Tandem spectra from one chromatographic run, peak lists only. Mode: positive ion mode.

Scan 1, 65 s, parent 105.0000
Ion m/z   Height
-------------------
56.965    13
68.983    66
69.983    4
86.993    100
87.994    7
105.003   38

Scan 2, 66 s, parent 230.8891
Ion m/z   Height
-------------------
56.965    6
84.960    100
98.976    9
101.060   7
111.044   16
129.055   23
131.055   5
143.001   7
145.017   17
147.050   6
159.087   18
163.028   31
171.032   6
173.048   17
175.046   23
175.081   6
177.097   33
185.049   23
188.956   5
189.043   16
191.022   9
191.059   21
203.059   15
203.112   97
213.044   19
213.078   6
213.097   8
221.123   9

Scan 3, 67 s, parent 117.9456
Ion m/z   Height
-------------------
55.946    6
56.966    25
72.938    5
75.027    16
82.014    100
83.015    5
91.055    4
99.936    11
100.025   78
100.991   8
117.945   9

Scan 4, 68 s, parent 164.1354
Ion m/z   Height
-------------------
56.965    7
72.938    5
84.960    100
86.956    10
86.964    6
86.993    6
90.948    9
99.935    4
100.939   4
100.991   14
101.965   5
102.970   7
117.946   10
118.943   8
119.001   14
119.975   6
128.934   9
146.996   41
147.013   6
147.032   4
147.049   4

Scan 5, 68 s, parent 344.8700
Ion m/z   Height
-------------------
75.027    100
93.037    28
117.073   35
186.923   8
214.917   47
232.928   34
250.939   5
286.219   55
303.005   8
304.229   96

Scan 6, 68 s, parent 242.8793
Ion m/z   Height
-------------------
84.960    25
108.963   7
160.991   5
175.065   6
179.001   45
190.990   7
197.012   56
200.973   46
201.973   18
202.972   8
203.059   14
215.024   16
218.983   100
219.984   43
220.981   22
221.069   5

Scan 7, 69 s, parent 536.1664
Ion m/z   Height
-------------------
73.047    8
84.960    5
149.045   26
167.055   6
214.917   100
218.044   5
232.928   60
250.938   16
281.051   23
282.313   6
299.061   39
300.064   5
344.872   8
344.975   7
351.103   5
362.883   17
424.347   5
443.055   5

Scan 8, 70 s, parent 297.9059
Ion m/z   Height
-------------------
84.960    80
102.970   6
158.928   10
186.922   25
194.894   46
198.890   9
204.933   13
210.888   10
212.904   77
214.917   100
215.921   6
216.900   11
228.900   7
230.915   15
232.927   78
233.929   6
238.883   24
242.880   4
250.937   18
253.075   7
256.894   37
260.890   7
274.906   7
279.053   5

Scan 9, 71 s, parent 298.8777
Ion m/z   Height
-------------------
84.960    100
102.971   7
158.928   4
186.922   8
194.894   43
196.891   16
210.889   11
212.904   64
214.899   21
214.919   24
216.950   5
228.900   5
230.916   11
232.929   21
238.883   16
240.881   13
256.894   33
258.891   16
288.051   4

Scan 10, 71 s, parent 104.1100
Ion m/z   Height
-------------------
56.966    3
58.066    1
60.081    14
68.983    21
84.960    1
85.963    1
86.993    22
104.107   100

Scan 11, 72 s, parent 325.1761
Ion m/z   Height
-------------------
84.960    44
135.110   7
191.058   9
207.034   35
214.916   54
216.901   11
216.950   8
219.055   7
220.907   10
225.044   38
232.928   36
232.964   64
233.012   27
242.880   9
250.976   10
251.023   100
252.027   9
260.891   14
260.960   38
266.033   7
269.032   64
307.048   47

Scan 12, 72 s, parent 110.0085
Ion m/z   Height
-------------------
56.965    100
70.013    5
79.018    19
88.023    11

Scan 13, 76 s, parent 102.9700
Ion m/z   Height
-------------------
56.966    23
60.081    33
84.960    100

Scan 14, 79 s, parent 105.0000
Ion m/z   Height
-------------------
56.965    9
60.081    67
68.983    79
86.993    100
93.021    5
95.049    20
98.031    4
105.003   41

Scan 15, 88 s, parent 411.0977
Ion m/z   Height
-------------------
143.019   13
155.020   10
185.030   6
197.029   5
227.041   11
245.050   100
246.054   17
249.047   9
263.061   4
275.059   4

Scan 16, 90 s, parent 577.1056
Ion m/z   Height
-------------------
174.969   11
186.969   12
198.969   18
216.978   12
234.991   9
275.991   13
277.000   100
289.000   9
307.010   9

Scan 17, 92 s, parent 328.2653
Ion m/z   Height
-------------------
75.027    100
93.037    37
98.985    74
117.073   20
286.219   12
304.230   19

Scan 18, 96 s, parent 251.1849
Ion m/z   Height
-------------------
59.050    36
98.984    6
100.112   4
101.060   5
115.021   6
120.057   20
149.023   100

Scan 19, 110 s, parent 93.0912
Ion m/z   Height
-------------------
56.965    7
75.027    100
77.039    5
91.055    10

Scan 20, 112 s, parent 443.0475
Ion m/z   Height
-------------------
174.969   17
186.969   19
198.969   35
210.969   6
216.980   22
228.980   4
234.991   15
277.000   100
277.028   5
278.006   11
291.689   4

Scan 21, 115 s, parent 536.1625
Ion m/z   Height
-------------------
73.047    16
77.875    6
113.936   7
149.045   40
167.055   15
276.121   8
281.051   42
299.061   100
300.061   13
344.976   15
370.423   8
455.752   9

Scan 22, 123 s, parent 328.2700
Ion m/z   Height
-------------------
75.027    100
93.037    27
98.984    87
117.073   26
286.220   16
304.231   16

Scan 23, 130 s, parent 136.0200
Ion m/z   Height
-------------------
56.943    47
72.938    66
73.065    100
74.069    10
74.953    28
90.948    78
108.958   6
118.942   23
136.021   56

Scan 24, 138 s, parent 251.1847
Ion m/z   Height
-------------------
59.050    40
98.984    6
120.057   19
149.023   100
177.055   4

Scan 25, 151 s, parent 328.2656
Ion m/z   Height
-------------------
75.027    91
93.037    30
98.984    100
117.073   21
264.872   8
286.219   10
304.229   16

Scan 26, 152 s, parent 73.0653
Ion m/z   Height
-------------------
55.055    14
57.998    11
58.527    11
58.871    11
62.464    13
68.964    13
73.065    100

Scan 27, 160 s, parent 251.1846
Ion m/z   Height
-------------------
59.050    36
98.985    5
101.060   10
120.057   19
149.023   100
177.054   4

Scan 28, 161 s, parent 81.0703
Ion m/z   Height
-------------------
79.055    78
81.070    100

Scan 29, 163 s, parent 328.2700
Ion m/z   Height
-------------------
75.027    87
93.037    28
98.984    100
117.073   22
286.219   13
291.686   6
304.230   16

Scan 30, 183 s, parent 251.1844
Ion m/z   Height
-------------------
59.050    40
98.984    5
101.060   9
120.057   18
149.023   100
177.055   5

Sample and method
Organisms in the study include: Bacteria, Fungi
Mass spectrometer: Q Exactive Plus
Setting: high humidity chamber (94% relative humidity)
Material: building material coupon swab
Project: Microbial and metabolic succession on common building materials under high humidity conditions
